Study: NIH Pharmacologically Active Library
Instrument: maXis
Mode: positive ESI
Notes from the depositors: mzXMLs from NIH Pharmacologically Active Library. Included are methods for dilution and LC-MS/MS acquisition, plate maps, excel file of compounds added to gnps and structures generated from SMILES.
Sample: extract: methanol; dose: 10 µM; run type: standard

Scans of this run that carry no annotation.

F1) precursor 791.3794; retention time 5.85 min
407.1841 100
408.1716 48
547.3497 48
301.1282 43
491.9960 40
350.9838 38
192.0760 37
231.0298 37
226.9607 34
481.5754 34
582.0626 33
582.2402 31
371.1592 30
694.4123 30
371.1860 29
642.6906 29
293.2980 28
319.1038 28
559.6274 28
307.1645 28
452.0909 28
490.2449 27
619.7686 27
128.1002 26
270.1023 26
364.1296 26
410.4708 26
518.9821 25
356.1403 25
412.8615 25
733.2014 25
271.0223 24
527.8251 24
595.2117 24
672.0937 24
315.1906 23

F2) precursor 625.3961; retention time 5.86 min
625.3870 100
340.6830 30
269.0957 29
357.0054 28
408.1835 28
483.2191 28
127.0346 27
341.9112 25
622.3895 25
169.9147 25
186.0825 24
323.1449 23
375.1925 23
277.1645 23
380.7841 23
161.8986 21
480.8681 21
111.0390 20
214.1249 20
226.8978 20
472.8794 20
315.2118 20
330.8868 20
400.8459 20
497.2326 20
288.1431 19
315.1058 19
366.9189 19
396.8113 19
199.0791 19
228.0625 19
525.2994 19
152.9468 18
236.1678 18
336.8658 18
397.8786 18

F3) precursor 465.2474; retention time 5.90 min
465.2446 100
251.0812 15
325.6615 14
457.2858 12
107.0507 12
48.9562 12
203.9785 11
133.0720 11
250.7281 11
445.6560 11
160.1232 10
121.0870 10
232.8911 10
437.1797 10
401.1489 9
209.0353 9
444.9252 9
119.0847 9
449.3148 8
452.8149 8
225.0816 8
185.1136 7
319.2070 7
337.1435 7
341.0873 7
356.1448 7
422.9276 7
323.8538 7
436.1648 7
114.0203 6
289.1407 6
353.1425 6
367.1058 6
447.2667 6
229.0435 6
291.2191 6

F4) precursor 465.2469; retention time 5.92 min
465.2427 100
419.1745 13
365.1484 10
238.0160 10
460.7230 8
329.0829 8
459.1137 7
138.9703 7
318.9547 7
410.9309 7
115.9540 7
208.0409 7
209.9775 7
291.8581 7
452.3748 7
223.0617 6
394.1833 6
283.2517 6
212.1027 6
437.1924 6
426.8336 6
329.2093 6
218.8899 5
255.8503 5
282.2142 5
201.1148 5
338.2300 5
376.1032 4
354.0858 4
460.3940 4
338.2043 3
407.9586 3
289.3304 3
463.2899 3
363.7311 2

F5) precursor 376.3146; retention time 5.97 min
123.1153 100
311.2960 98
312.2877 61
202.1033 47
102.0900 36
272.1475 35
109.0950 33
290.1976 33
368.3466 33
148.8952 30
144.0798 29
313.3031 29
145.0395 28
303.1869 28
374.3681 27
162.0786 26
318.1376 26
369.3344 26
317.0025 25
357.1447 25
147.0721 24
209.8621 20
326.3480 20
97.1093 18
307.7824 17
180.9569 16
265.1661 8
281.7061 8
236.7678 6
163.1522 5

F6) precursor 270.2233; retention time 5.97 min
270.2196 100
171.1048 75
184.1105 49
170.0991 26
122.9647 24
149.0726 23
156.0794 22
156.1188 22
172.1050 21
98.9815 21
157.0877 21
214.1891 21
128.0664 20
242.1516 20
210.9014 19
238.1572 19
158.0947 18
210.1303 18
242.9389 18
160.1081 17
227.1438 17
197.1182 17
198.1284 17
160.1333 16
176.9895 16
204.0468 16
208.0897 16
185.1091 15
229.1309 15
145.0610 14
148.9778 14
224.1152 14
245.9356 14
200.9313 13
230.9241 13
166.8723 13

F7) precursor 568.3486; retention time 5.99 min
236.0831 100
509.2670 70
269.0602 56
305.0672 52
568.3406 35
237.0866 32
323.0790 29
190.0799 28
251.0534 27
232.1719 25
277.0676 24
51.9231 23
292.1302 23
306.0529 23
235.0771 22
249.0366 22
309.0773 22
356.0360 22
158.9342 22
283.0783 22
181.1739 21
219.0783 21
325.0887 21
188.8131 20
238.0836 20
249.7176 19
268.0652 19
307.0698 19
71.9920 19
536.5956 19
267.0494 18
241.1059 18
454.1248 17
278.0700 17
248.0753 16
249.0826 16

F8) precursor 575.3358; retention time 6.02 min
299.1605 100
300.1649 52
317.1637 23
315.1539 23
321.1479 22
302.0200 18
149.0288 17
235.1626 16
284.1465 16
294.1679 16
355.8481 16
503.2871 15
211.0228 15
269.0893 14
287.1237 14
333.1427 14
278.1794 14
142.9615 13
229.1730 13
222.9011 13
316.1384 13
277.1746 13
301.1481 13
216.1129 12
325.0799 12
298.8255 12
87.9302 12
213.0254 12
307.3111 12
557.1347 12
174.8064 11
263.9100 11
307.1506 11
470.8301 11
145.8556 11
257.1476 11

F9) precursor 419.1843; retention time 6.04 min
419.1831 100
236.9945 27
121.0980 26
129.9904 25
216.1188 25
119.0814 25
198.0947 24
202.1152 24
67.0049 23
184.1139 23
123.1104 22
205.0545 22
159.0923 21
187.0286 21
235.1443 20
296.2061 20
133.0927 20
134.0957 19
178.9943 19
200.9200 18
368.3539 18
109.0243 17
155.0859 17
175.1144 17
221.0803 17
323.3347 16
363.9854 16
199.0286 15
257.1604 15
285.1205 15
145.0466 15
391.2368 15
315.0105 14
199.8747 12
199.7773 11
366.2407 11

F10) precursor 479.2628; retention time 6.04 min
369.1680 100
170.9568 98
338.8085 92
277.1877 91
214.9267 85
381.2000 83
419.1744 79
179.1088 77
268.8543 77
321.2051 77
50.9027 74
253.1323 74
292.0280 74
300.3759 74
278.9634 72
279.0964 66
358.2514 66
220.9294 64
225.1209 64
431.1579 62
442.4977 62
226.0382 59
367.0639 59
420.2019 59
199.1775 57
247.1388 57
258.1828 55
450.1844 53
335.1511 47
473.6589 47
259.0598 45
403.7643 42
382.3278 34
472.8189 28
474.4953 28
354.2805 17

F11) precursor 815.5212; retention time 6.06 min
815.5109 100
729.3914 15
730.3969 14
134.9870 13
449.0157 13
657.6678 12
499.9442 12
158.9643 12
691.6987 11
543.8680 11
432.2044 11
392.0958 10
463.3714 10
495.7740 10
591.3920 10
227.1169 10
385.1821 10
633.5907 10
643.0546 10
679.4830 9
793.7183 9
485.3615 9
709.5953 9
374.0526 8
733.4285 8
127.0325 8
746.2265 8
688.8906 8
743.3205 7
535.3055 7
806.9337 7
349.9930 6
525.1584 6
812.5635 6
575.7847 6
184.0978 6

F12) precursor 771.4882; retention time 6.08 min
771.4830 100
685.3704 14
219.1698 12
184.8843 8
503.7918 8
573.9947 8
576.1235 8
419.2242 8
590.4142 8
725.1021 8
287.1405 8
569.7490 7
335.8839 7
609.6967 7
139.8562 7
214.1104 7
243.1157 7
232.1506 7
417.7737 7
494.7991 7
592.1081 7
394.3179 7
415.1903 7
271.8782 6
342.2242 6
184.1084 6
288.9004 6
395.1519 6
426.3935 6
607.9238 6
330.8833 6
546.0561 6
426.0688 6
523.2578 5
439.9557 5
281.2352 5

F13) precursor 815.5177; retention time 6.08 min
815.5073 100
555.0601 10
669.1249 9
394.3412 8
463.2382 8
753.4530 8
398.1884 7
416.1805 7
531.7559 7
652.9034 7
158.9567 7
683.0723 7
371.1362 6
510.7536 6
621.6778 6
667.8487 6
794.4805 6
808.0246 6
813.0396 6
448.7201 6
729.4123 6
489.8573 6
729.3746 6
614.9124 5
813.4879 5
690.3588 5
220.9353 5
642.1106 5
408.9681 5
715.1515 5
322.2618 5
630.0880 5
451.0758 5
515.9487 4
240.9821 4
372.1607 4

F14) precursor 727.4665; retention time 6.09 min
727.4575 100
183.0998 17
215.0930 16
375.1964 13
407.1829 13
184.1057 12
601.2923 12
214.1133 12
341.8965 12
642.3628 12
721.3873 12
620.3535 11
140.0752 11
283.7442 11
644.3165 11
576.6921 11
108.1490 10
132.9917 10
155.0672 10
540.8593 10
647.2806 10
127.0324 10
261.0948 10
394.3333 10
419.2232 10
464.2583 10
694.0244 10
532.3390 10
467.3470 10
477.8482 9
504.8645 9
686.3639 9
723.9449 9
725.5148 9
387.1453 9
601.3314 9

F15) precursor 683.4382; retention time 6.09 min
597.3406 100
408.1756 85
680.4877 81
124.0995 78
359.9675 62
680.9464 62
188.0616 61
410.2975 61
419.2029 61
260.9630 60
605.9379 60
360.3415 57
198.1226 53
268.0064 53
357.1559 53
677.8077 53
257.1284 51
565.1310 51
258.8548 50
355.0156 50
215.0840 49
472.9098 49
199.0960 47
650.4443 47
681.4689 47
680.4508 46
313.2502 44
429.3784 44
505.8221 44
331.1657 43
464.2541 43
281.8865 42
549.0555 42
318.1517 40
530.8200 39
536.4616 39

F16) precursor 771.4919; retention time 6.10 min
771.4818 100
219.1791 8
330.8866 8
700.6252 8
205.0743 7
419.2315 7
288.1598 7
685.1229 7
554.5815 7
409.7813 7
400.8695 7
539.8826 7
183.0915 6
685.3654 6
199.0902 6
511.8513 6
230.1109 6
405.1889 6
509.2968 6
525.5911 6
686.3813 6
194.9944 6
648.6936 6
768.4081 6
279.2192 6
431.0459 6
677.2683 6
214.1510 6
301.1453 5
236.9820 5
363.2297 5
734.8133 5
164.9800 5
640.9960 5
446.8834 5
645.3268 5

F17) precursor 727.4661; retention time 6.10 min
727.4586 100
641.3506 9
642.3450 7
268.9193 6
360.2241 5
126.0225 5
171.0685 5
463.2504 5
304.1439 5
337.1652 5
228.1301 5
186.0769 4
702.9558 4
248.8876 4
395.3771 4
156.1335 4
200.0912 4
205.0486 4
271.1420 4
580.7808 4
101.0196 4
213.1095 4
414.7926 4
446.2945 4
523.1071 4
244.1158 4
375.2000 4
311.1188 4
602.6494 4
642.3839 4
643.3621 4
201.0750 4
234.9366 4
316.1028 4
347.1644 4
347.8212 4

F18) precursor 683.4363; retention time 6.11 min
683.4319 100
598.3199 11
259.1172 10
570.4186 10
681.4445 9
597.3450 9
365.1783 8
629.8477 8
154.0613 8
155.0684 8
246.1102 8
427.0592 8
640.5274 8
127.0376 7
466.7788 7
603.3679 7
173.0632 7
464.2537 6
212.8365 6
166.1529 6
287.1420 6
597.3109 6
640.5778 6
324.0326 6
149.9608 6
318.1763 6
561.5026 6
228.1345 6
417.8547 6
331.1691 5
557.3269 5
617.0953 5
294.9363 5
497.3344 5
201.0722 5
289.1573 5

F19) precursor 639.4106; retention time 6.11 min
639.4056 100
520.5746 16
173.0894 14
259.1172 14
390.9255 14
541.1274 14
331.1763 12
426.3027 12
128.0415 12
533.1379 12
636.4335 12
155.0659 11
219.0251 11
272.8700 11
533.1884 11
373.2286 11
482.7858 10
491.6779 10
545.9208 10
419.1577 10
419.2147 10
171.0633 10
199.0986 10
244.1252 10
391.0908 10
636.2026 10
371.1419 9
404.1599 9
186.0715 9
252.1323 9
373.7364 9
440.8994 8
523.5169 8
335.1326 8
581.3517 8
447.2874 8

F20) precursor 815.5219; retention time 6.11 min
815.5140 100
728.4576 30
369.2365 27
608.7823 26
632.1276 26
392.3198 24
456.3070 24
166.1632 23
491.0867 23
271.1499 22
701.0679 20
473.8578 19
536.9776 19
564.0192 19
371.1475 18
652.0386 18
185.0060 18
307.1678 18
634.9933 18
811.5073 18
654.5823 17
345.0871 16
558.2530 16
783.7393 16
804.6555 16
526.7644 15
543.1108 15
666.9637 15
686.7336 15
594.6531 14
581.1790 14
751.6232 14
567.1433 13
689.7151 13
709.9919 12
723.4785 12

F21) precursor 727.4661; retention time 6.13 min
727.4573 100
641.3412 10
287.1451 8
491.8060 6
166.9776 5
300.0825 5
419.1674 5
606.7707 5
642.3322 5
662.8016 5
497.9384 5
690.0812 5
142.0561 5
505.3474 5
238.1294 5
725.3268 5
250.8793 5
288.9239 5
725.4126 5
414.2840 4
463.2581 4
199.0930 4
226.9456 4
413.2659 4
525.2170 4
538.5655 4
602.3027 4
450.1587 4
472.2777 4
601.2675 4
630.6774 4
271.1461 4
420.1935 4
435.2256 4
423.6522 4
546.0232 4

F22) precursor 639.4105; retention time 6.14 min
639.4081 100
554.3107 11
553.3010 11
361.1844 9
111.0411 6
235.2601 6
199.0869 6
127.0413 6
375.1942 6
169.8265 5
156.0739 5
200.1055 5
188.0612 5
204.7922 5
287.1424 5
298.0688 5
462.2703 5
362.1877 5
523.6309 5
567.3283 5
513.2664 5
142.0585 5
241.0623 5
289.1405 5
365.1504 5
501.4488 5
109.1012 4
155.0685 4
155.1602 4
302.1346 4
553.9818 4
349.9106 4
541.8361 4
471.2316 4
554.1692 4
301.1438 4

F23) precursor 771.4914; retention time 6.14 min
771.4810 100
219.1692 43
367.8839 31
201.0497 27
565.4194 26
394.3647 24
437.0837 24
493.2372 23
582.9799 23
708.0735 22
301.1409 22
496.3053 21
500.3129 21
284.0827 21
365.1860 20
509.3778 20
505.4861 19
144.9890 19
375.2039 19
419.1700 19
155.0685 18
383.2114 18
497.4500 18
282.1370 17
375.2463 17
496.7621 17
509.3284 17
361.8958 17
483.7397 17
540.8451 17
683.4257 17
476.8000 16
539.2078 16
460.8635 15
593.0186 15
612.7521 15

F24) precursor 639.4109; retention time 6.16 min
639.4064 100
361.1868 15
362.1910 8
170.0911 5
553.3011 5
215.0900 5
279.0489 4
217.0451 4
287.1418 4
199.0948 4
554.2958 4
186.0871 4
301.1379 4
217.0793 3
228.0415 3
360.3338 3
524.8068 3
198.1786 3
531.5584 3
311.9515 3
381.2115 3
155.0634 3
361.3130 3
542.8235 3
171.0638 3
200.1005 3
261.0423 3
142.0562 3
332.1770 3
395.9791 3
363.1996 3
377.2424 3
273.1104 3
345.1908 3
184.9574 3
244.1937 3

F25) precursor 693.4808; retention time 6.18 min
693.4734 100
475.1328 7
455.0072 7
585.9539 7
390.8195 7
214.9762 6
420.1884 6
425.8182 6
369.2406 6
542.0032 6
163.0810 6
624.5246 6
248.8281 6
416.1073 6
621.1816 6
129.9904 6
302.1419 6
490.8621 6
518.1029 6
162.9844 5
458.4697 5
133.0858 5
301.1352 5
557.2850 5
563.0651 5
381.1260 5
443.8007 5
560.9749 5
419.1800 5
605.7957 5
239.9173 5
361.8316 5
532.6926 5
623.8036 5
190.1115 5
434.9477 5

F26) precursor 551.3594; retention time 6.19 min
551.3526 100
301.1385 35
287.1496 13
299.8758 10
327.1358 10
466.2288 10
187.0340 10
129.8316 9
253.9277 9
485.4662 9
157.0128 8
192.9377 8
243.1126 8
283.2649 8
411.9359 8
156.0742 8
326.1394 8
405.3775 7
419.1783 7
202.1491 7
180.9863 7
549.3166 7
171.0634 7
203.1096 7
259.0693 7
155.0687 7
218.0602 7
291.2054 7
215.0870 6
288.1363 6
392.1703 6
120.9950 6
176.9364 6
188.0643 6
218.9369 6
465.2361 6

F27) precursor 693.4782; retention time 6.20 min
693.4692 100
301.1698 25
593.1452 25
423.1161 25
392.0641 23
154.1356 21
200.0887 21
634.5025 21
405.1533 21
556.2849 21
668.3891 21
158.9617 19
494.9099 19
538.4505 19
299.8828 18
498.7875 18
301.1422 17
420.1960 17
206.8770 16
582.9852 16
133.0835 16
574.3383 16
413.2708 15
419.1705 15
564.3460 15
599.9364 15
241.0162 15
312.2963 15
380.0661 15
444.8245 15
619.9076 15
454.1799 14
551.1423 14
638.8568 14
213.9852 14
261.1849 13

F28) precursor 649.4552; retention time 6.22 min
649.4493 100
369.2061 10
106.1259 7
250.1925 7
319.1713 7
542.7308 7
184.1084 6
481.2478 6
318.1516 6
545.3605 6
267.0492 5
635.3447 5
392.3042 5
524.7429 5
228.9139 5
602.2491 5
647.2294 5
361.9905 5
484.0857 5
571.5175 5
222.7614 5
382.8453 5
419.1823 5
438.9333 4
485.0584 4
481.9117 4
337.1178 4
481.2827 4
253.0751 4
401.7868 4
475.1760 4
616.3838 4
436.9298 4
608.4193 4
442.7404 3
482.2701 3

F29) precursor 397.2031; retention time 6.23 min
135.0798 100
207.0973 60
225.1472 58
131.0705 56
361.2033 54
171.1129 52
156.0903 48
133.0669 47
163.1470 47
303.1174 46
157.0976 44
111.0411 43
350.3464 43
331.0606 41
107.0859 40
145.0445 40
231.0933 40
145.0849 38
255.0548 38
130.9931 37
119.0823 36
123.1125 35
394.3292 34
117.0625 32
151.0744 32
265.0720 32
97.9821 28
319.1642 28
277.0617 24
395.1518 24
325.9991 23
307.1609 22
304.3766 21
149.0215 9

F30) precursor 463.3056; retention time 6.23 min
463.2990 100
401.1607 19
235.1259 17
441.5267 15
236.9025 15
142.0562 15
345.8975 14
156.0686 13
111.0411 12
368.3461 12
199.0875 12
207.9547 12
233.1584 12
203.0471 11
243.8362 11
139.0734 11
146.8886 11
338.1638 11
410.8459 11
202.8997 10
326.3083 9
392.2175 9
157.0826 9
245.0934 8
381.1570 8
421.1733 8
377.1962 8
256.9273 7
286.7864 7
259.1462 7
370.2202 7
89.9121 7
293.0969 7
199.1100 5
335.2858 5
260.0634 5

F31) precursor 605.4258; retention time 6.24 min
605.4188 100
387.8192 6
546.6843 6
360.8972 6
315.2190 6
297.1420 6
277.1844 6
136.0644 6
268.1303 6
163.0709 5
437.2234 5
351.1518 5
350.2088 5
289.0731 5
545.1868 5
598.5770 5
240.2073 5
356.8138 5
496.7980 5
505.2270 5
149.0699 4
315.1924 4
378.3181 4
266.1361 4
371.1632 4
554.4087 4
316.1880 4
398.8799 4
554.9618 4
519.3270 4
191.1449 4
282.1330 4
232.0536 4
423.2880 4
492.7294 4
543.6542 4

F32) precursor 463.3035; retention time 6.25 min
463.3021 100
337.1664 11
243.1220 9
377.1832 9
95.0879 8
374.8882 8
452.8277 8
156.0790 8
186.9959 7
422.2853 7
443.1470 7
240.9266 7
186.0825 7
281.0617 7
228.9111 6
378.8332 6
258.9157 6
100.1056 6
232.9185 6
296.1616 6
391.2054 6
199.0889 6
200.0943 6
218.1572 6
255.0009 6
185.1116 6
287.2013 6
351.0660 6
111.0433 5
310.7962 5
385.0296 5
385.1585 5
127.0335 5
112.0481 5
215.0873 5
412.1583 5

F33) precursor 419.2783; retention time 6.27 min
419.2734 100
293.1321 19
328.2494 12
377.1655 12
229.1642 11
161.1248 11
180.1466 10
155.0687 10
210.1160 10
194.1091 10
228.9443 9
334.1791 9
160.9656 9
264.0299 9
223.9991 9
372.0343 9
216.8745 9
311.9519 9
324.2302 9
371.0027 9
361.8925 8
377.1385 8
251.1319 8
261.0403 8
331.1515 8
142.0587 8
333.0267 8
350.9021 8
189.0922 8
401.2130 8
283.1680 7
235.0651 7
307.1613 7
321.2195 7
271.9441 7
133.0698 7

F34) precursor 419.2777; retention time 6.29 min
130.0630 100
208.0523 98
156.0740 87
220.0132 85
155.0661 82
142.0609 80
198.8461 80
366.9456 73
162.0861 68
398.2360 68
165.0594 65
345.2131 65
171.0609 63
293.1242 63
127.0369 60
242.1546 60
254.1371 60
267.1208 60
381.0522 60
54.0514 58
256.9465 55
311.2946 55
187.0694 53
272.0555 53
238.8641 50
205.8504 48
373.1982 48
341.2380 45
357.1484 40
360.2092 35
400.6825 35
128.9984 33
385.1661 30

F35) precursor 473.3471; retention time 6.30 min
473.3417 100
407.1628 11
159.8463 9
340.2240 9
199.1353 8
305.1516 8
213.2085 8
336.9937 8
340.2644 8
230.1534 8
331.1585 8
469.8027 7
232.0535 7
277.7812 7
304.0573 6
160.0804 6
229.1128 6
320.7486 6
298.8392 5
387.1883 5
231.2719 5
307.2657 4
471.2448 4
469.4620 3
469.0308 3
386.0534 2

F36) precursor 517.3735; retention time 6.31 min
232.9610 100
199.0623 91
362.7788 78
369.9486 78
380.7765 70
161.0943 67
199.0932 65
297.1077 65
336.8403 65
415.1620 63
389.0981 59
439.1003 59
341.9334 54
371.1478 52
418.2946 52
361.7976 50
301.1387 48
310.0632 48
385.2404 43
453.9084 39
514.3090 20

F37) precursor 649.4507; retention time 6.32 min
649.4440 100
99.0271 28
173.0974 26
349.6912 25
311.2033 24
563.7928 23
184.0275 22
339.2336 21
567.0964 21
203.0586 20
625.3657 20
338.7755 20
568.0543 20
366.9342 19
554.3711 19
367.1897 19
509.8140 19
158.9642 17
175.0249 16
420.7162 16
227.0178 15
631.0728 15
371.1593 15
434.7859 14
474.1225 14
184.8871 14
216.2183 14
373.2521 14
375.2505 14
459.3183 14
505.3388 14
312.8699 13
517.1385 13
246.1010 10
597.8516 8
241.7955 7

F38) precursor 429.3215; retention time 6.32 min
429.3177 100
283.1913 14
237.0803 12
353.4006 11
116.0612 10
310.1754 10
219.1667 10
268.8184 10
262.1411 10
340.1911 10
295.3571 9
312.3068 9
387.2884 9
311.2841 9
317.3180 9
399.3013 9
157.0677 8
331.8761 8
402.9328 8
392.7066 8
172.0411 8
249.1108 8
228.9110 7
289.2050 7
353.7674 7
269.1323 7
324.2121 7
398.1726 6
253.0468 6
282.1807 6
252.7619 5
253.0056 5
296.0280 5
280.1215 5
252.8980 4
253.2051 3

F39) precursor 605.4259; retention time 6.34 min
605.4200 100
603.2020 11
435.5124 8
499.0007 8
393.0892 8
150.0730 8
171.0582 8
366.1339 7
190.8835 7
283.1477 7
375.9061 7
512.2435 7
398.1606 7
508.8436 7
264.1137 6
286.1161 6
259.0822 6
297.1488 6
464.2368 6
271.8913 6
332.2206 6
464.1296 6
491.7268 6
139.0359 6
283.1242 6
359.1636 6
510.0746 6
393.2047 5
355.2026 5
504.1849 5
255.1311 5
335.1620 5
561.4086 5
576.4291 5
603.4954 5
471.3398 5

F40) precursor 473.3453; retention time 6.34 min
101.0257 100
147.1179 98
471.3398 95
128.0619 86
413.9056 79
136.0736 75
155.9472 73
321.2050 70
153.1585 64
311.2770 64
471.2836 64
403.1964 61
276.0357 59
291.0594 59
411.2050 57
430.2655 57
369.7915 52
375.1848 50
409.0727 38
362.2103 36
348.7166 32
255.0644 9
